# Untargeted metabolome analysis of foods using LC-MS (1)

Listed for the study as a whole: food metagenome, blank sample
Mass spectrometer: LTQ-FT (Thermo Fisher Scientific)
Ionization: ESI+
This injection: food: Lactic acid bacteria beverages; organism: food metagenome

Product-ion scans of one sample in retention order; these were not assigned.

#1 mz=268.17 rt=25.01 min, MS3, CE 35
strong (>30%): 212.1523
weak (<5%): 252.1157

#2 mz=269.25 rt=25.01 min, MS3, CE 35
strong (>30%): 213.2358
medium (5-30%): 212.5511 211.7775 120.9331 252.9765 168.0944
weak (<5%): 157.0741

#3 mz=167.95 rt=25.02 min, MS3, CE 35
strong (>30%): 109.8307 125.8885 150.0191 137.9224 127.1280
medium (5-30%): 69.9281 86.3291 97.9678 108.0529 123.6844

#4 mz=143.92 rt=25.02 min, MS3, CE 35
strong (>30%): 126.0278
medium (5-30%): 97.8725
weak (<5%): 108.0345 54.3949 62.5660

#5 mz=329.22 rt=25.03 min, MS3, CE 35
strong (>30%): 299.4710 311.3642

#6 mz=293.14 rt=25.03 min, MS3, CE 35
strong (>30%): 275.0947
medium (5-30%): 265.3693 151.0850 263.3871
weak (<5%): 81.5267

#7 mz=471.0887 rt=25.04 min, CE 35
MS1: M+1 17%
strong (>30%): 195.1786 462.4571 452.3168 461.6966 345.0011 429.9865
medium (5-30%): 380.8332 309.2252 435.1664 436.1767

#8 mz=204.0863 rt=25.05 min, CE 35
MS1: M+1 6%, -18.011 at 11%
strong (>30%): 167.9104 143.9559 186.0023 126.0611 113.9946
medium (5-30%): 137.9809 144.9190 156.0516 95.9804 83.9434

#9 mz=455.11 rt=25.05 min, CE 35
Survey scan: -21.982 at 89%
strong (>30%): 293.1820 329.1096
medium (5-30%): 274.9742 427.4070 436.8020 431.1579 311.2038 430.1364 202.9921 420.4377

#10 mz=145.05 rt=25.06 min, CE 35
strong (>30%): 126.8950
medium (5-30%): 98.8952

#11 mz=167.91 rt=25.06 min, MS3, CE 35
strong (>30%): 109.9719 125.8428 149.8961
medium (5-30%): 127.0209 84.9154 80.0527

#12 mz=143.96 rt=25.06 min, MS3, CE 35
strong (>30%): 126.0291
medium (5-30%): 52.0109
weak (<5%): 115.5978

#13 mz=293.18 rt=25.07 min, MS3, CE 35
strong (>30%): 275.1293
medium (5-30%): 166.9273

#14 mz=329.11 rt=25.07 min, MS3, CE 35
strong (>30%): 311.2335 185.0083 299.1777
medium (5-30%): 149.0872
weak (<5%): 191.1874

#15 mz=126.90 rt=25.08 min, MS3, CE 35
strong (>30%): 98.8870

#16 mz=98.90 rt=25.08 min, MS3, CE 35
strong (>30%): 70.9544 80.8287
medium (5-30%): 56.9228

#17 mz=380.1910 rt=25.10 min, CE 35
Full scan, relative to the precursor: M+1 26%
strong (>30%): 362.2452 195.0619 363.2613
weak (<5%): 369.0711

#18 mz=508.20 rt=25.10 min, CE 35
strong (>30%): 165.9920 496.3825 403.1028 489.3502 490.7652
medium (5-30%): 325.1966 490.1179 492.5975 343.1330 437.2249

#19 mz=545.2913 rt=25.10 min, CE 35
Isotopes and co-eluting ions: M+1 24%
strong (>30%): 527.3774 229.9987
medium (5-30%): 331.2225 515.8077 316.1877 302.9296 314.3317
weak (<5%): 506.0383 449.1038 499.2662

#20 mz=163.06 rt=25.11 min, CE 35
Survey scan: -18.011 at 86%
strong (>30%): 144.9097 116.9091
medium (5-30%): 134.8830 102.9308 106.8967 114.9927
weak (<5%): 96.9262

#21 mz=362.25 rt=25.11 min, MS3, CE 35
strong (>30%): 195.1995 345.4132
medium (5-30%): 344.1266 313.9527 335.1547 289.1755 238.3534 320.8662 316.1679 167.1224

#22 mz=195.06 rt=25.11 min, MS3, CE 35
strong (>30%): 167.1506
medium (5-30%): 125.0114 69.8486

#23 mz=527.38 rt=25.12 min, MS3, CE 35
strong (>30%): 298.1915 296.2236 313.0886 215.1125 252.0804 269.1533 509.4198 230.1128
medium (5-30%): 180.8236 401.0224

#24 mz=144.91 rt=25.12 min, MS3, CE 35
strong (>30%): 126.9081
medium (5-30%): 98.9022 84.9096 71.1207 114.9695 81.0833

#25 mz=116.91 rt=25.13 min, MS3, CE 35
strong (>30%): 99.0300
medium (5-30%): 69.0332 70.5981

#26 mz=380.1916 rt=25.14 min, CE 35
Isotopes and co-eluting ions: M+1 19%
strong (>30%): 362.2476 195.0663
medium (5-30%): 363.2725
weak (<5%): 345.2880 290.2141 344.1899 289.1506

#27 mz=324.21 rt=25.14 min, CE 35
strong (>30%): 268.1522
weak (<5%): 306.0533 212.2483

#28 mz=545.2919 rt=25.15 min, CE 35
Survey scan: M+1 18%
strong (>30%): 527.3254 331.1251
medium (5-30%): 316.2625 215.1238
weak (<5%): 230.0222 536.5922 528.2911 171.1854

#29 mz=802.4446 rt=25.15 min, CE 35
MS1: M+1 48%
strong (>30%): 559.3648 504.4088 603.6260 244.1987 785.3696
medium (5-30%): 507.4438 704.3257 622.1875 460.4587 281.2485

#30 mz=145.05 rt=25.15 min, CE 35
strong (>30%): 126.9051
medium (5-30%): 98.9158

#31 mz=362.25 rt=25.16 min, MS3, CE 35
strong (>30%): 195.1911
medium (5-30%): 345.3100 344.2215 238.1294 289.1390 301.3234 317.1368
weak (<5%): 316.2401 276.9142 193.2029

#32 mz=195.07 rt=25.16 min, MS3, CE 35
strong (>30%): 167.0705
medium (5-30%): 125.0370 98.0098 153.0272
weak (<5%): 165.1659

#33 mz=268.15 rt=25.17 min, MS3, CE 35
strong (>30%): 212.1379
medium (5-30%): 252.1202

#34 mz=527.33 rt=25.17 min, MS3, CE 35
strong (>30%): 298.0773 296.1635
medium (5-30%): 466.6041 313.0226 509.4011 252.2106 181.1609 269.1151 281.1248 474.4191

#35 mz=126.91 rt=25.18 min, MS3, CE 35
strong (>30%): 98.9423
weak (<5%): 84.8364

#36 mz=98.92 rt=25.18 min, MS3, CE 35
strong (>30%): 80.7273

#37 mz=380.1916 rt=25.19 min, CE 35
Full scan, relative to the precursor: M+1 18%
strong (>30%): 362.2573 195.1218
medium (5-30%): 363.1888
weak (<5%): 345.1840 186.1812

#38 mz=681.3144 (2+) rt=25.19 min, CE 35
strong (>30%): 573.3887 558.3139
medium (5-30%): 663.3226 564.3702 519.6264 549.2861 591.4447 745.8443
weak (<5%): 636.4672 510.5168

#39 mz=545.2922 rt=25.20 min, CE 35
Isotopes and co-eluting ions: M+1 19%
strong (>30%): 527.2197 331.2612
medium (5-30%): 324.7299 316.1997 229.9707 215.2174
weak (<5%): 523.8512 285.1838 455.7303

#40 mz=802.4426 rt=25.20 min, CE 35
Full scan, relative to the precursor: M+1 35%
strong (>30%): 504.1990 244.0850 559.4642 785.5872 748.2098 722.2758
medium (5-30%): 396.2653 704.5280 260.9425 281.2515

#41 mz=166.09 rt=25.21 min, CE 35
strong (>30%): 119.9569
medium (5-30%): 148.9800

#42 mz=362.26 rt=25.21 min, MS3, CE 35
strong (>30%): 195.0796 344.1512
medium (5-30%): 345.2851 289.3323 335.3968 167.0531
weak (<5%): 303.4558 219.8237 238.2559 107.9958

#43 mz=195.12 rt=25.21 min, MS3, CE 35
strong (>30%): 167.1204
medium (5-30%): 125.0489 69.9251 153.1852 97.9307

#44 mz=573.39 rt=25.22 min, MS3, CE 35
strong (>30%): 555.3666 564.4294 483.6029 465.2288
medium (5-30%): 558.4635 546.3551 450.5143 515.5786 492.3125 498.9739

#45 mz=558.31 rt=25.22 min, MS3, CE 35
strong (>30%): 549.3417 540.3325 450.3463 396.5955
medium (5-30%): 435.2802 468.4564 428.2339
weak (<5%): 166.2512

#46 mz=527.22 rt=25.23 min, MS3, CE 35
strong (>30%): 298.2579 510.3549 252.1883 215.1010 296.2641 313.4425 269.1437
medium (5-30%): 181.0511 375.2192 465.2957

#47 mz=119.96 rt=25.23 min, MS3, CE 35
strong (>30%): 103.0701 93.1574
medium (5-30%): 78.8225

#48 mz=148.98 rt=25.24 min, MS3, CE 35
strong (>30%): 131.0887

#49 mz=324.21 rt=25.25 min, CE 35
strong (>30%): 268.2748
weak (<5%): 315.1920

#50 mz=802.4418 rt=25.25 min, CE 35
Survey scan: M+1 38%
strong (>30%): 504.4211 559.4796 244.1222
medium (5-30%): 603.4296 541.2255 487.2625 784.4684 486.2407 656.6324 560.1285

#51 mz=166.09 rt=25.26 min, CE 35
strong (>30%): 119.9518
medium (5-30%): 149.0021

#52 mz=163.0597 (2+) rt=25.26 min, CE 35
strong (>30%): 144.9313 116.9546
medium (5-30%): 134.9448 107.0416 97.0089 115.0255
weak (<5%): 126.8995 89.0383 246.7289

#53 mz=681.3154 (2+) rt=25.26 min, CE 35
strong (>30%): 573.4168 663.3793 558.4637
medium (5-30%): 564.5031 1085.4286 450.3723 786.6183 483.4274
weak (<5%): 878.5254 501.2939

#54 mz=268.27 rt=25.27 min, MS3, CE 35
strong (>30%): 212.0798
medium (5-30%): 252.2121

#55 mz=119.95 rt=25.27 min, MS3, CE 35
strong (>30%): 93.1266
medium (5-30%): 103.0607 91.1254 94.0668

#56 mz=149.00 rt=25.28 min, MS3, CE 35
strong (>30%): 131.1270
medium (5-30%): 76.8732

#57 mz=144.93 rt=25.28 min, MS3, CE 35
strong (>30%): 126.7912 99.0710
medium (5-30%): 86.7238 70.7612 108.9989 116.9121 68.9499

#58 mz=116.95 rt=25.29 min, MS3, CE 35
strong (>30%): 68.7623 99.0396 72.9765

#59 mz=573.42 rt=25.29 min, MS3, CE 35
strong (>30%): 450.4244 564.3044 555.2563 465.3743
medium (5-30%): 483.7558 549.5105 540.1038 546.4086 414.9747 408.4703

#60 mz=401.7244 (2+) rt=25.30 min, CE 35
strong (>30%): 504.3836 559.4891 299.3530 501.7679 244.1192
medium (5-30%): 656.5648 378.3576 505.2473 384.3083 502.4842
